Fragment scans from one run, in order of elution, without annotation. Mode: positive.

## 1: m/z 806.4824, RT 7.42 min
151.1575 23
195.0031 24
203.0498 20
283.0197 100
284.0188 20
285.0319 20
379.2195 19
401.2039 27
407.0798 22
425.2980 21
523.4770 54
524.4764 29
525.4853 23
546.6174 20
737.0309 19
747.5865 20
748.4023 26
749.4420 20
761.4955 23
803.4552 35
804.5557 22
806.4847 76

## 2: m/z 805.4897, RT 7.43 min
163.1046 7
166.1335 8
170.0477 9
195.0004 6
212.2112 6
244.9692 7
262.1507 6
283.0204 100
283.0743 5
284.0186 12
301.0421 7
348.7162 6
419.2192 8
521.1877 6
523.4779 9
524.4667 16
546.4593 6
556.6744 7
559.4370 6
662.8298 6
747.3309 6
805.4842 68

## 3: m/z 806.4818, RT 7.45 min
139.1153 4
207.2057 5
215.1650 4
283.0195 34
284.0227 5
299.2665 4
325.1187 5
340.3034 4
358.1946 4
401.2136 7
523.4745 16
523.9702 5
524.4770 4
546.4718 4
552.5062 4
553.5209 4
563.4505 4
673.1101 5
743.2858 5
751.3924 4
803.4109 4
806.4921 100

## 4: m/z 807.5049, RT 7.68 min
144.0111 9
163.0589 12
195.0031 7
203.0583 12
265.0082 10
283.0190 100
284.0154 9
285.0185 11
301.0386 9
350.1810 10
483.1161 9
503.5277 7
522.1326 10
523.4725 39
524.4665 8
524.6305 9
545.4425 27
576.9919 8
672.8728 10
723.6264 9
796.1385 7
805.4871 46

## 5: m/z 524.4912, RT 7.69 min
123.1175 71
125.1338 68
137.1355 84
143.0128 74
207.2084 76
213.9386 56
225.2289 65
247.1124 73
283.1814 52
303.8784 47
327.2128 50
365.2566 69
372.1919 60
386.0470 53
431.2685 81
461.3479 56
463.2294 60
520.2392 52
520.5114 52
521.1605 77
521.3285 87
522.6036 100

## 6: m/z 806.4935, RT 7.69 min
110.0844 8
110.1053 10
210.9412 8
265.0054 7
283.0212 100
356.1086 7
398.8753 7
401.2024 6
482.8713 8
523.4194 8
523.4712 8
524.4756 13
537.4724 7
545.4567 11
564.3022 10
581.2612 9
752.5813 8
763.5165 9
784.7651 7
794.7418 7
803.4617 8
806.4827 40

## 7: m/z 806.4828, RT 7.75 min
136.9353 13
190.0497 14
238.9521 12
266.9544 12
283.0203 100
284.0249 11
300.2662 12
409.2294 11
443.3084 11
458.3241 12
476.1427 14
523.4746 45
524.4736 12
545.4396 16
546.4558 22
563.2552 12
567.2304 12
643.9138 12
691.1498 14
717.9291 12
764.4180 12
806.4828 45

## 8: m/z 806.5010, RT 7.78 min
217.1036 17
228.9401 16
230.9349 12
264.9985 13
269.8510 17
281.0068 16
283.0180 100
285.0185 17
301.0179 14
305.9760 13
327.2955 16
447.4216 13
523.4710 31
524.4824 17
525.4781 21
545.4555 12
564.2124 13
564.2596 12
565.2711 14
621.5572 16
739.4410 11
804.5049 10

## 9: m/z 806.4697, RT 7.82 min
203.0554 7
210.9297 8
257.9333 7
283.0203 100
283.7842 6
284.0263 8
301.0663 7
342.2102 7
494.1331 9
521.6282 8
523.4713 31
524.4984 7
545.4553 9
556.5196 8
559.0043 7
563.4504 10
564.2596 7
620.9078 7
639.3898 6
728.9487 6
793.3519 7
803.6421 7

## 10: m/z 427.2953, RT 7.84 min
134.0300 9
161.9788 7
170.9358 10
269.9523 4
301.3631 4
321.2145 6
334.1894 7
338.2849 5
338.3361 7
384.3686 7
425.1733 8
425.2307 5
425.2914 100
425.4030 6
427.2999 15

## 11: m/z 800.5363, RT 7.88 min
99.8702 12
265.0050 11
283.0171 37
383.3009 17
417.1693 12
440.3194 15
523.4752 100
523.6788 17
524.4727 32
525.4919 13
537.4861 17
561.1318 18
563.4521 12
604.2653 13
651.4707 13
652.4254 15
729.7437 13
752.3849 13
753.4054 12
779.4645 12
797.5645 15
798.5385 13

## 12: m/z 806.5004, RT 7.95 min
207.2057 8
265.0104 10
281.0035 11
283.0198 91
284.0224 12
378.7974 8
401.2104 10
523.3649 10
523.4760 31
524.4736 20
525.4855 16
526.4907 8
546.4593 9
549.4948 9
553.2261 8
556.2850 9
594.0373 10
685.4416 10
766.0190 10
769.9156 9
800.0715 9
806.4896 100

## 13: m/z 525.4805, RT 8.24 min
95.0891 3
109.0996 3
188.0126 3
208.2089 3
225.2162 3
284.2937 2
356.9836 2
361.7340 3
384.2282 4
441.1168 3
501.1741 3
504.0701 3
519.3550 4
521.6191 2
522.3325 4
522.5998 5
522.9872 3
523.3710 2
523.4721 100
523.5962 3
523.6743 2
525.4744 16

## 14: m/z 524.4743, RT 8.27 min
149.1785 6
209.9343 4
225.2230 19
237.9295 7
299.2573 6
324.1261 6
327.2523 6
364.1931 8
371.2601 5
399.3084 5
409.0604 5
439.8270 6
460.1867 8
476.9285 6
510.3925 5
521.2422 9
521.5782 8
521.9326 5
522.2598 6
522.4002 5
522.6014 39
524.4808 100

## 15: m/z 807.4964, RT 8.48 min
151.1526 10
198.9697 7
219.1391 8
232.9128 8
265.0118 8
283.0200 100
284.0327 8
285.0266 11
299.2607 8
300.2662 8
311.2588 9
379.1924 7
401.2183 24
413.2617 8
417.3400 10
523.4768 34
524.4705 14
545.4787 8
643.4372 8
656.3887 8
805.4867 67
807.4994 13

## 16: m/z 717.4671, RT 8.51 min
148.9964 13
161.1168 13
175.1321 13
195.0020 80
360.3293 19
361.3369 13
381.2963 15
382.3008 12
445.3626 15
476.2338 12
523.4769 21
524.4810 38
525.4703 16
529.5344 15
545.3347 13
609.9498 16
615.3993 15
641.4835 16
713.4385 15
714.4482 16
715.3948 13
717.4733 100

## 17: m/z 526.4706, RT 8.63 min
137.1332 5
207.2085 6
208.2232 8
215.1767 6
221.1575 5
242.7269 6
286.7738 6
288.8252 5
376.2122 4
383.3242 6
419.3902 4
429.2470 5
441.1294 4
444.3894 7
457.1199 5
520.0124 5
522.5999 6
522.8735 5
523.3466 6
523.4733 100
523.6068 5
524.4752 40

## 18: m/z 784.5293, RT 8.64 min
95.0852 3
97.1011 3
111.1240 3
321.2466 3
365.2186 2
377.3434 2
386.3206 3
523.0131 2
523.2283 2
523.4738 100
523.7516 2
524.4764 38
525.4169 3
525.4832 13
526.4760 2
526.6304 2
541.3201 4
552.5386 2
615.4388 2
654.0215 2
754.7926 2
781.5592 3

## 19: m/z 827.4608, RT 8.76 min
249.1707 9
268.9859 8
269.9850 9
286.9869 14
305.0072 11
427.2139 7
461.7324 8
470.0993 8
498.2398 9
524.4855 9
538.4411 11
585.2462 7
739.4645 10
745.5051 8
793.4471 7
809.4485 7
823.4940 7
824.4537 9
824.5764 8
825.4442 12
825.7448 7
827.4683 100

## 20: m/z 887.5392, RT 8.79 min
198.9743 10
214.1364 10
300.2558 10
326.2493 11
399.2011 10
470.0260 11
483.2560 11
497.2769 9
549.3223 10
551.4966 10
553.1465 11
659.3474 9
693.3499 10
725.4905 23
726.4835 9
739.4521 18
788.9996 11
802.4698 10
813.6071 9
825.3582 9
825.4667 9
887.5346 100

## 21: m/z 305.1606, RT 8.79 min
184.8922 80
236.0954 100
247.1187 71
272.1297 65

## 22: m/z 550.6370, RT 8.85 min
225.2252 14
235.2375 14
294.9482 8
298.3499 20
319.9396 11
324.0509 8
361.1517 11
419.1988 7
419.4187 17
452.1034 8
518.3402 13
547.3290 11
548.6186 9
550.6326 100

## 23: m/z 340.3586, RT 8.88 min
109.0998 9
111.1156 8
114.0900 15
123.1175 8
125.0938 20
127.1172 9
128.1096 18
142.1235 13
153.1274 12
184.1682 13
200.2088 8
209.2021 9
212.1955 13
233.2237 9
262.2634 8
282.2857 8
303.3064 23
304.3223 14
321.3171 29
322.3329 11
338.3426 38
340.3589 100

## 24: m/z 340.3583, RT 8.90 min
109.1022 14
111.1158 31
114.0934 17
135.1151 22
142.1209 12
149.1319 13
162.8811 15
163.1503 17
177.1646 18
198.1856 17
240.2354 18
247.2640 13
268.2661 20
268.3079 13
282.2837 16
283.2732 16
303.3031 36
304.3097 29
321.3152 36
322.3140 28
338.3413 87
340.3584 100

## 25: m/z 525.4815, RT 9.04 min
97.0991 6
225.2222 5
265.1604 3
302.0747 5
306.2997 3
317.2523 3
337.1372 3
373.2401 3
398.3115 5
419.3861 4
477.1196 4
480.1306 3
486.3213 3
519.2281 2
522.2780 4
522.5985 9
522.8099 3
523.3756 4
523.4119 4
523.4734 100
523.5950 4
525.4813 19

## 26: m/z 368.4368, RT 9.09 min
81.9113 100
207.2142 77
227.2084 58
233.9368 45
254.1304 75
266.9934 70
283.2885 52
296.2954 60
304.9402 36
324.3267 64
333.2738 44
349.3500 82
350.3539 52
351.3506 44
355.0809 58
366.1504 48
366.3824 73

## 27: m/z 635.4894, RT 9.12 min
255.2317 7
283.2718 6
325.1546 6
332.2217 6
334.2039 7
337.2349 12
373.2900 10
387.2476 8
503.4028 7
521.4692 7
524.4984 7
531.2474 7
536.2374 6
573.5335 6
597.4887 6
625.3959 7
631.5085 8
632.4352 9
633.3241 7
633.4140 10
633.4673 11
635.4871 100

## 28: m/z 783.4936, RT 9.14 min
95.0852 12
151.0426 8
207.0253 6
225.0551 10
387.2789 8
510.4689 7
523.4772 100
524.4755 57
525.4805 9
527.5180 8
582.3885 13
608.9972 6
657.5969 9
713.4279 9
740.5392 6
767.4894 9
779.4867 6
779.5367 6
780.4476 6
781.1914 14
781.4980 8
781.9374 9

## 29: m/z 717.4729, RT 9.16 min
113.1331 10
115.0343 12
123.1130 12
184.8922 10
195.0020 37
197.0107 10
232.9856 9
239.1674 12
299.2537 18
365.1578 15
367.1443 9
381.1817 10
417.2384 10
487.3305 9
523.4713 18
524.4781 18
545.4648 22
551.4919 11
575.4963 17
699.5199 12
714.4866 10
717.4658 100

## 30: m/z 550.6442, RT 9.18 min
228.2078 88
243.9462 36
298.3424 100
299.3532 67
371.9847 57
387.8936 30
487.7785 60
491.5237 30
535.4639 49
543.4414 49
545.1722 55
547.1196 31
547.5244 60
547.8549 40
548.3484 57
548.6053 69

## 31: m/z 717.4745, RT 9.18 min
125.1338 11
195.0013 61
225.2252 12
299.2549 17
399.1097 15
401.2542 12
475.2188 14
476.2555 21
517.3762 13
523.4677 29
524.4832 14
525.4727 14
545.4415 13
546.4778 14
549.4015 15
551.5070 11
575.5052 12
590.5184 12
715.0437 16
715.4586 16
715.9509 14
717.4699 100

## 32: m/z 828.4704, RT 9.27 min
199.9781 12
205.1723 17
285.9728 13
286.2285 13
286.9900 100
287.1950 14
287.9944 15
423.1784 12
523.4783 14
524.4863 18
552.4778 13
563.2726 14
582.4316 13
585.2294 13
741.4807 15
762.7802 14
819.6201 12
824.4670 13
824.5387 12
826.5013 15
826.5871 12
828.4788 36

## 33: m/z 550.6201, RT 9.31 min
101.9399 56
188.1080 80
243.9440 87
251.1651 72
259.1452 72
270.9859 70
298.3393 83
302.0194 69
333.1861 48
384.7351 61
517.8332 48
529.3925 58
531.5042 53
532.0499 50
534.3553 61
543.8912 100
547.3887 56
547.4593 77
547.5105 64
548.3810 55
548.6141 69
548.8376 70

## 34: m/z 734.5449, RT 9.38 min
178.2277 17
198.9749 17
266.1978 16
299.2604 100
300.2576 16
317.2559 19
401.2484 17
411.2758 17
421.8825 14
435.2716 14
455.3952 17
469.4484 16
497.2573 19
497.2885 28
523.4726 30
523.7607 12
524.4756 36
569.7104 18
572.7717 17
689.4724 12
694.4949 12
731.4789 13

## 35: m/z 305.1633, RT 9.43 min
208.1113 9
246.1005 6
259.1356 12
275.1169 12
286.2285 12
303.1472 10
305.1592 100

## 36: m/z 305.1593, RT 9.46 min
178.0127 8
191.0656 9
238.9429 8
246.1192 12
247.1343 12
260.1387 8
260.1996 8
261.1405 10
262.1474 6
275.1485 11
278.1071 9
288.1800 8
289.1667 7
297.1451 6
305.1568 100

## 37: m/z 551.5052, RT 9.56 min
199.7981 43
202.2089 57
290.8737 100
298.3427 66
299.3501 74
322.8134 89
333.1975 96
337.3490 91
355.0584 43
393.3811 70
424.8739 96
464.4973 43
517.3219 42
549.8444 43

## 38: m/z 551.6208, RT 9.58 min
158.9706 59
212.8984 49
297.7591 40
299.2710 62
299.7288 42
374.2705 41
381.3045 44
383.2658 44
385.1644 77
390.1571 58
419.0726 44
451.2580 41
491.7485 42
510.4195 58
535.4317 41
548.1016 81
549.2710 45
549.3158 51
549.3456 69
549.4097 48
549.4169 78
549.4630 100

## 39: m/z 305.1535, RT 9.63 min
221.1221 9
232.1030 8
246.1192 9
249.0985 12
259.1164 9
260.1227 9
277.1560 12
302.7907 5
305.1580 100

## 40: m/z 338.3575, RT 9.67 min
139.1481 32
198.1877 38
200.1947 31
205.1944 37
209.1886 34
212.2018 31
221.2345 31
223.2090 32
226.2137 35
240.2317 32
254.2512 33
268.2623 50
282.2685 30
297.3062 30
303.3071 71
304.3115 35
311.1640 39
321.1610 32
321.3148 100
322.3149 75
323.3164 42
336.1751 38

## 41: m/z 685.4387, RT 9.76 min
148.9988 7
162.9751 7
221.0807 6
273.1379 6
325.8040 7
355.0772 6
359.0269 7
413.2909 6
429.0904 14
430.0963 6
496.2852 7
510.4689 7
537.4966 6
578.8039 6
581.4337 8
587.4775 6
620.4866 6
655.6348 6
665.4489 7
682.4508 6
683.3689 7
685.4380 100

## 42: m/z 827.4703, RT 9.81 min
142.9542 17
175.1189 14
195.0059 13
198.9696 13
199.9781 12
205.1410 12
268.9729 16
286.9902 52
287.2119 15
288.0011 33
345.2337 12
401.1984 12
431.3469 13
523.4695 11
599.3959 11
734.3660 11
739.4487 18
741.4488 12
812.2405 13
816.0937 11
825.4553 14
827.4716 100

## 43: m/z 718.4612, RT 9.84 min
195.0035 100
206.1363 30
243.2322 34
312.2736 36
443.8696 25
493.2404 30
523.4755 74
524.4857 28
525.4599 24
545.4481 34
550.4789 33
551.5055 23
572.7764 22
577.5127 27
597.4887 21
701.4833 24
707.4113 34
714.4535 26
714.6714 23
715.4639 27
716.0279 28
716.5137 40

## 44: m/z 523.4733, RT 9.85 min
97.0971 12
177.0878 17
194.9948 11
226.2232 18
270.3184 18
294.8798 7
298.2706 12
298.3290 13
298.3565 17
324.8104 15
340.0796 10
377.9270 10
392.3246 11
411.3524 15
429.3788 12
503.3001 13
519.3005 11
521.2558 15
521.3420 10
521.3920 10
521.4556 12
523.4705 100

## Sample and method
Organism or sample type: Propionibacterium acnes
Instrument: maXis
Preparation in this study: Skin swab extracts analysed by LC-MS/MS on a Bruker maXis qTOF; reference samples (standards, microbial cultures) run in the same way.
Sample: medium: BHI
Dataset: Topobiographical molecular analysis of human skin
